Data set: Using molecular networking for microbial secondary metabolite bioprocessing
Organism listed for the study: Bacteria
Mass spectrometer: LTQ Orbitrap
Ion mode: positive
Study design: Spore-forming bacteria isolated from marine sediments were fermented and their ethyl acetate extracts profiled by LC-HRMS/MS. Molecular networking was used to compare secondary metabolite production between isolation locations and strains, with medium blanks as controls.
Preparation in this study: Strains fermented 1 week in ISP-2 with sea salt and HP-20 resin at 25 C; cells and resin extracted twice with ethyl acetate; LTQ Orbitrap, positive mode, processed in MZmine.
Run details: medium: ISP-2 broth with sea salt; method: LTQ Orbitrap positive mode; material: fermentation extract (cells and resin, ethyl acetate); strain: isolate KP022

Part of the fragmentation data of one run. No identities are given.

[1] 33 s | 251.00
74.8803 (1), 89.0603 (1), 96.0659 (1), 98.9843 (75), 112.1539 (1), 117.0761 (1), 118.0704 (1), 145.0744 (1), 146.0869 (1), 172.8629 (2), 174.0569 (1), 174.9921 (100), 189.8477 (1), 193.0031 (3), 216.0187 (3), 225.0584 (2), 226.9365 (1)

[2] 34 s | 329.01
98.9844 (15), 174.9922 (34), 176.9893 (17), 251.0002 (54), 252.0035 (8), 252.9972 (100), 253.1718 (1), 264.1031 (1), 273.8183 (7), 284.0776 (1)

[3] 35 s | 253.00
71.0170 (3), 96.0427 (2), 98.9843 (100), 104.0673 (3), 105.9903 (3), 109.8618 (3), 140.0213 (2), 171.8202 (3), 174.9922 (63), 175.9960 (3), 176.0843 (3), 176.9891 (63)

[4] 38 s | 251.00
70.9919 (1), 76.9535 (1), 95.1059 (1), 98.9843 (82), 99.0855 (2), 114.8971 (1), 128.8460 (1), 140.0110 (2), 147.1607 (2), 174.9922 (100), 192.9699 (1), 198.9328 (1), 209.2113 (2), 216.0187 (2), 223.8177 (1), 228.8235 (1)

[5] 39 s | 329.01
98.9842 (14), 174.9921 (32), 175.9950 (1), 176.9891 (17), 251.0000 (54), 252.0032 (8), 252.9970 (100), 253.1740 (1), 273.8179 (6), 284.0781 (1)

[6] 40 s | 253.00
63.0629 (2), 65.0806 (2), 85.0010 (3), 97.9502 (3), 98.9843 (100), 103.0522 (2), 111.0050 (3), 116.9947 (3), 118.0291 (3), 148.1597 (3), 166.2036 (2), 174.9922 (63), 175.9953 (5), 176.9892 (67), 185.0997 (3), 197.9768 (3), 227.8651 (3), 246.8329 (3)

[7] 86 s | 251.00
60.9187 (1), 61.9606 (1), 69.0903 (1), 84.0007 (1), 84.0954 (1), 88.8641 (1), 93.0004 (1), 98.9843 (68), 108.0994 (1), 116.1234 (1), 129.1079 (1), 153.9675 (1), 168.1383 (1), 173.1015 (1), 174.9922 (100), 208.9278 (2), 216.0199 (2)

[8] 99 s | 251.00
55.0140 (1), 73.9733 (1), 76.0645 (2), 98.9843 (76), 135.9529 (2), 136.8529 (1), 140.0111 (2), 161.8175 (1), 174.9922 (100), 184.8983 (1), 193.0028 (2), 204.2026 (1), 236.0613 (2)

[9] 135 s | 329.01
98.9843 (14), 174.9921 (33), 176.9891 (17), 251.0000 (54), 252.0034 (8), 252.2455 (1), 252.9970 (100), 253.1720 (2), 272.1977 (1), 272.7213 (1), 273.0530 (1), 273.1458 (1), 273.8180 (2), 284.0783 (1)

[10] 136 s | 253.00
72.0934 (3), 98.9843 (100), 106.9823 (3), 112.1381 (3), 116.8628 (2), 116.9954 (3), 128.9433 (3), 163.9806 (3), 174.9922 (66), 175.9950 (7), 176.9005 (2), 176.9892 (59), 179.9846 (3), 183.8913 (3), 202.0663 (3), 213.9535 (2), 223.2611 (3), 248.1975 (3)

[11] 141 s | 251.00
73.0010 (1), 78.9984 (1), 79.0392 (1), 97.9663 (2), 98.9842 (83), 99.0266 (2), 172.9537 (2), 173.2171 (1), 174.9577 (2), 174.9921 (100), 175.0922 (2), 180.1658 (2), 198.0409 (2), 216.0182 (2), 235.8240 (1), 242.2980 (2)

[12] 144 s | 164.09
50.0368 (5), 91.8971 (4), 109.1052 (5), 110.9744 (5), 154.1856 (5), 164.0930 (100)

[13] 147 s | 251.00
57.0239 (2), 98.9843 (75), 109.1403 (1), 116.1238 (2), 135.8308 (2), 146.8802 (1), 174.9921 (100), 175.7885 (1), 196.8015 (1), 202.1783 (2), 216.0195 (3), 221.9610 (1), 224.8684 (2), 237.2239 (2), 239.9045 (1)

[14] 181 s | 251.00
63.9233 (1), 79.0468 (1), 85.9200 (1), 90.9941 (1), 92.0471 (1), 98.9843 (77), 113.9220 (1), 131.0780 (1), 152.0470 (1), 174.9921 (100), 193.0026 (2), 209.9426 (1), 214.0138 (2), 216.0186 (2), 241.2527 (1)

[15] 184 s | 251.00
63.0577 (1), 98.9843 (71), 101.9887 (2), 103.8582 (1), 140.8619 (1), 149.0723 (1), 155.8945 (1), 156.9733 (2), 174.9921 (100), 201.9136 (1), 207.2413 (1), 211.2022 (1), 242.8681 (2)

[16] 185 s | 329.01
98.9842 (13), 174.9921 (34), 175.9957 (1), 176.9891 (14), 250.9999 (52), 252.0033 (8), 252.9969 (100), 253.1711 (1), 273.8178 (7), 284.0786 (1)

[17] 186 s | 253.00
61.9627 (2), 63.0683 (3), 64.9246 (2), 74.9367 (3), 92.1025 (2), 96.8904 (3), 98.9843 (100), 104.0447 (3), 124.0487 (3), 132.9417 (3), 174.9921 (68), 175.9950 (4), 176.9891 (67), 185.1587 (3), 193.0016 (3), 202.0591 (3), 202.1000 (3), 251.1389 (3)

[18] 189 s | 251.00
58.9308 (1), 59.0765 (1), 63.9225 (1), 89.0039 (1), 96.1070 (1), 98.9843 (74), 116.9943 (1), 119.0689 (1), 147.1346 (1), 156.0215 (1), 174.9364 (1), 174.9922 (100), 175.0921 (2), 193.0028 (2), 216.0188 (3)

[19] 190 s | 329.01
98.9843 (15), 174.9921 (34), 176.9891 (15), 251.0000 (54), 252.0033 (6), 252.2374 (1), 252.9970 (100), 253.1723 (1), 264.1041 (1), 273.8181 (7), 284.0774 (1)

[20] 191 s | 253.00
66.0873 (2), 71.9243 (2), 73.9760 (3), 78.9135 (2), 90.9017 (3), 98.1045 (3), 98.9842 (100), 101.1406 (2), 103.0264 (3), 114.9349 (3), 115.8802 (3), 130.0136 (3), 174.9921 (66), 176.9891 (59), 198.2379 (2), 204.2608 (3)

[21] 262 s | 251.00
57.9033 (1), 59.9705 (1), 81.1138 (1), 98.9843 (71), 112.1004 (2), 116.9944 (2), 128.1322 (2), 130.1483 (1), 132.1222 (1), 171.9424 (1), 174.9921 (100), 192.1023 (2), 193.0029 (2), 225.2352 (2), 225.8693 (2), 240.8466 (1), 241.7314 (1), 248.0709 (1)

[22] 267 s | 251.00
56.9131 (1), 59.9474 (1), 64.0071 (1), 77.0427 (1), 98.9843 (70), 140.0101 (2), 174.9921 (100), 175.1570 (1), 175.1604 (1), 200.0983 (2), 216.0201 (2), 236.3000 (2), 239.1259 (2)

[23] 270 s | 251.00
56.0835 (1), 72.9971 (2), 78.0387 (1), 81.1070 (1), 82.9610 (1), 96.8546 (2), 98.9842 (77), 106.1195 (2), 126.9781 (1), 132.9950 (1), 147.8638 (2), 151.9129 (2), 174.9921 (100), 177.8779 (1), 180.1287 (1), 187.9132 (2), 217.1685 (2)

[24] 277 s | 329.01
98.9842 (14), 174.9921 (33), 175.9952 (1), 176.9891 (15), 251.0000 (57), 252.0033 (8), 252.2348 (1), 252.9969 (100), 253.1711 (1), 271.9886 (1), 273.0512 (2), 273.8192 (2)

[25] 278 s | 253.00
64.0239 (2), 70.0821 (3), 89.8760 (3), 98.9842 (100), 103.8623 (2), 103.8642 (2), 103.9826 (3), 120.9452 (3), 160.2046 (3), 161.8208 (3), 174.9921 (69), 175.9950 (4), 176.9891 (62), 177.8763 (3), 192.1103 (4), 234.9416 (3), 251.3137 (3)

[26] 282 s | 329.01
98.9842 (15), 174.9920 (33), 175.9953 (1), 176.9890 (16), 250.9999 (56), 252.0031 (8), 252.2450 (1), 252.9968 (100), 273.8177 (7), 284.0787 (1)

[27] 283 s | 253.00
57.0126 (2), 61.9174 (2), 61.9306 (2), 61.9598 (2), 63.0507 (3), 85.9198 (2), 94.0593 (2), 98.9843 (100), 108.8953 (3), 116.9947 (3), 121.9288 (3), 134.8364 (2), 153.1115 (3), 174.9921 (62), 175.9955 (5), 176.9891 (66), 216.0200 (3)

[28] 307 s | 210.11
151.0483 (1), 151.0750 (100), 151.1557 (1), 168.1015 (40), 181.1332 (5), 193.0855 (12), 193.1429 (3)

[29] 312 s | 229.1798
59.9288 (1), 67.0539 (12), 71.0488 (2), 73.0724 (1), 78.9504 (1), 87.0440 (1), 95.0851 (5), 97.0753 (1), 109.1005 (82), 109.1502 (1), 111.0798 (3), 119.0848 (11), 137.0953 (21), 155.0214 (1), 155.1056 (100), 173.1160 (74), 196.0593 (3), 211.1309 (3)

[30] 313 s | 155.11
54.0729 (2), 67.0539 (13), 69.0546 (3), 74.0829 (3), 93.0695 (3), 95.0850 (9), 103.9605 (3), 109.1005 (100), 111.0798 (7), 119.0848 (27), 125.0952 (8), 137.0952 (73), 142.1350 (3), 144.8263 (3)

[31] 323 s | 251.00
56.9812 (1), 71.9992 (1), 77.9557 (1), 82.0007 (1), 96.0589 (1), 98.9842 (69), 103.1128 (1), 116.9952 (2), 125.9045 (1), 174.8091 (1), 174.9920 (100), 178.8527 (1), 193.0011 (2), 196.1513 (1), 205.0582 (1)

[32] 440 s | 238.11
105.0335 (3), 116.0707 (10), 178.0861 (18), 188.0705 (9), 202.0861 (1), 206.0809 (42), 219.9550 (1), 220.0965 (100), 220.2390 (1)

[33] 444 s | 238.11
105.0335 (3), 116.0708 (10), 178.0863 (18), 188.0706 (8), 202.0865 (1), 206.0811 (42), 220.0967 (100), 220.2383 (1)

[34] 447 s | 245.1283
70.0652 (5), 120.0808 (71), 121.0840 (1), 131.0492 (4), 172.1120 (1), 200.1069 (4), 217.1332 (100), 217.2722 (1), 218.1368 (2), 228.1016 (2)

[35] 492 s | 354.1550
105.0335 (5), 178.0861 (48), 188.0704 (23), 206.0809 (100), 206.2102 (1), 224.0915 (2), 262.1071 (17), 272.8308 (1), 273.0521 (1), 273.8182 (2), 280.1177 (17), 284.0782 (1), 318.1333 (26), 336.1437 (44)

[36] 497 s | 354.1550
105.0335 (4), 160.0758 (1), 178.0861 (50), 188.0704 (22), 206.0809 (100), 252.2487 (1), 262.1071 (16), 264.1032 (1), 273.8177 (8), 280.1175 (16), 284.0779 (2), 318.1333 (29), 318.1628 (1), 330.3249 (2), 336.1436 (37)

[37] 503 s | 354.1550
105.0335 (3), 144.0717 (1), 178.0862 (47), 188.0704 (24), 205.7769 (1), 206.0809 (100), 206.2101 (2), 238.1244 (1), 261.2296 (1), 262.1071 (15), 264.1040 (1), 273.8181 (12), 280.1177 (16), 284.0785 (2), 286.2120 (1), 318.1333 (33), 330.3270 (2), 336.1437 (41)

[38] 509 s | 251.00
66.9957 (2), 92.0551 (1), 92.0949 (1), 96.8985 (2), 98.9842 (65), 121.1047 (2), 131.1033 (2), 153.1811 (2), 174.9920 (100), 193.0030 (2), 216.0202 (2)

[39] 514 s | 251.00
75.9780 (1), 98.9843 (72), 107.9610 (2), 116.9942 (2), 129.8882 (2), 152.9035 (2), 159.9169 (1), 170.1637 (2), 171.9244 (2), 174.9921 (100), 179.9348 (2), 190.7977 (2), 191.8954 (2), 192.1630 (2), 222.2639 (2)

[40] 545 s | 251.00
59.0454 (2), 98.9843 (67), 109.9775 (2), 135.0970 (1), 169.0081 (2), 174.9921 (100), 182.0964 (2), 186.0573 (2), 187.9981 (2), 191.0592 (2), 193.0029 (2), 216.0175 (2), 226.9630 (2), 237.2708 (2), 239.0685 (2)

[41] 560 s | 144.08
64.0836 (6), 71.0869 (6), 76.9538 (7), 79.9635 (6), 93.9266 (6), 108.0853 (7), 117.0699 (13), 144.0808 (100)

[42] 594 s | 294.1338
105.0336 (5), 160.0760 (1), 172.0968 (3), 178.0862 (44), 188.0705 (58), 206.0384 (1), 206.0810 (100), 206.2099 (1), 237.1119 (2), 273.8182 (3), 276.1227 (67)

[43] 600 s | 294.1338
105.0335 (4), 172.0968 (2), 178.0862 (42), 188.0330 (1), 188.0705 (57), 206.0810 (100), 206.2096 (1), 221.1151 (1), 237.1121 (12), 264.1046 (1), 273.8179 (7), 276.1227 (64), 277.1280 (2), 277.2364 (2), 284.0792 (1)

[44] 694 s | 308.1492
105.0334 (5), 160.0757 (1), 178.0860 (42), 186.1123 (2), 188.0703 (49), 206.0807 (100), 206.2092 (1), 224.0914 (31), 263.1749 (1), 290.1380 (56), 290.2113 (3)

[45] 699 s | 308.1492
105.0336 (6), 158.1178 (1), 160.0760 (2), 178.0862 (45), 186.1126 (3), 188.0705 (54), 205.9529 (1), 206.0810 (100), 206.2094 (1), 224.0916 (36), 273.8178 (1), 290.1383 (62)

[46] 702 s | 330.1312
98.9842 (1), 174.9921 (5), 176.9891 (2), 246.0734 (2), 250.9999 (7), 252.9969 (14), 254.0002 (2), 273.8178 (3), 286.1045 (15), 287.1079 (1), 312.1202 (100), 312.3590 (1), 313.1236 (12)

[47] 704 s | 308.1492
105.0336 (7), 160.0757 (2), 178.0863 (46), 186.1127 (3), 188.0705 (56), 206.0811 (100), 206.2095 (1), 224.0915 (36), 273.8177 (1), 290.1384 (62)

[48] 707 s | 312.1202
97.0630 (6), 141.1334 (7), 179.0814 (7), 189.8253 (7), 228.0628 (100), 236.2800 (6), 246.1514 (6), 271.8968 (7), 272.2685 (6), 272.3109 (9), 272.7814 (7), 272.8339 (7), 272.8693 (8), 272.9602 (7), 273.0535 (14), 273.1454 (9), 273.8176 (17), 284.0779 (10)

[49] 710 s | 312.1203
77.9239 (6), 86.0664 (6), 89.9385 (6), 121.0859 (7), 148.1209 (5), 158.8715 (7), 167.8619 (6), 228.0630 (100), 249.2777 (6), 252.2383 (12), 264.1041 (9), 273.8179 (74), 279.0344 (7), 284.0791 (10)

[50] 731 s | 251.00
60.9021 (2), 63.0618 (2), 92.1278 (2), 94.1078 (2), 98.9843 (74), 112.1111 (2), 122.1139 (2), 127.0097 (2), 169.8203 (2), 174.9921 (100), 183.9702 (2), 216.0198 (2), 236.1615 (2), 243.2888 (2)

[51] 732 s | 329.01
98.9843 (14), 174.9921 (33), 175.9951 (1), 176.9891 (14), 251.0000 (54), 252.0034 (7), 252.9970 (100), 253.1730 (1), 264.1026 (1), 273.8181 (8), 284.0781 (2), 312.1210 (3)

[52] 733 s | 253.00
64.9727 (3), 98.9843 (100), 102.9516 (3), 115.0955 (3), 115.9218 (3), 174.9922 (60), 176.9892 (64), 177.2255 (3), 198.1801 (3), 204.2338 (3)

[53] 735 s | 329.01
98.9843 (15), 174.9921 (34), 176.9892 (17), 250.8253 (1), 251.0000 (55), 252.0034 (7), 252.2580 (1), 252.9970 (100), 253.2906 (1), 264.1028 (1), 266.0706 (1), 273.8182 (9), 284.0779 (1), 312.1202 (2)

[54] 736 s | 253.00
86.8849 (4), 94.9380 (4), 98.9842 (100), 112.1212 (3), 121.0546 (3), 125.0357 (3), 134.0511 (3), 156.1825 (3), 160.0905 (3), 163.0563 (3), 169.9989 (3), 174.9920 (66), 176.9891 (58), 212.9847 (4), 232.9091 (3), 250.2035 (3)

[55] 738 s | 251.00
61.9433 (2), 62.9059 (1), 63.0637 (2), 63.0813 (2), 98.9843 (71), 100.8826 (2), 109.9245 (2), 116.9868 (2), 136.0836 (2), 140.8417 (2), 146.0037 (2), 150.1369 (2), 174.9923 (100), 200.2236 (2), 201.0494 (2), 212.0820 (2), 216.0191 (3), 229.2346 (2)

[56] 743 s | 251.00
70.0130 (2), 71.9051 (2), 77.8861 (2), 79.0681 (2), 85.0043 (2), 98.9843 (67), 99.9730 (2), 101.0307 (2), 107.9656 (2), 115.0545 (2), 129.9377 (2), 146.1691 (2), 158.1250 (2), 174.9922 (100), 193.0034 (3), 202.8000 (2), 206.8743 (2), 222.1595 (2)

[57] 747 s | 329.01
98.9844 (14), 174.9923 (33), 176.9893 (18), 251.0003 (58), 252.0035 (7), 252.9973 (100), 253.2906 (1), 266.0515 (1), 273.8182 (9)

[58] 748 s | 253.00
60.0619 (3), 61.9341 (3), 63.0256 (3), 68.9902 (3), 71.1011 (3), 89.0603 (3), 90.9718 (3), 98.9843 (100), 101.0534 (3), 103.1329 (3), 127.1052 (3), 137.9960 (3), 149.0710 (3), 173.0713 (3), 174.9923 (62), 175.9959 (6), 176.9893 (61), 216.1016 (4)

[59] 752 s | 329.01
98.9843 (13), 174.9922 (31), 176.9892 (15), 193.0013 (1), 251.0002 (55), 252.0036 (7), 252.2541 (1), 252.9971 (100), 253.1721 (1), 264.1049 (1), 273.8181 (9), 284.0764 (1)

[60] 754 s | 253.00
74.9878 (3), 98.9842 (100), 125.8993 (4), 125.9351 (3), 158.0983 (3), 174.9921 (66), 175.9965 (4), 176.9891 (65), 212.8318 (4), 215.9597 (4), 220.2657 (4), 234.2354 (3)
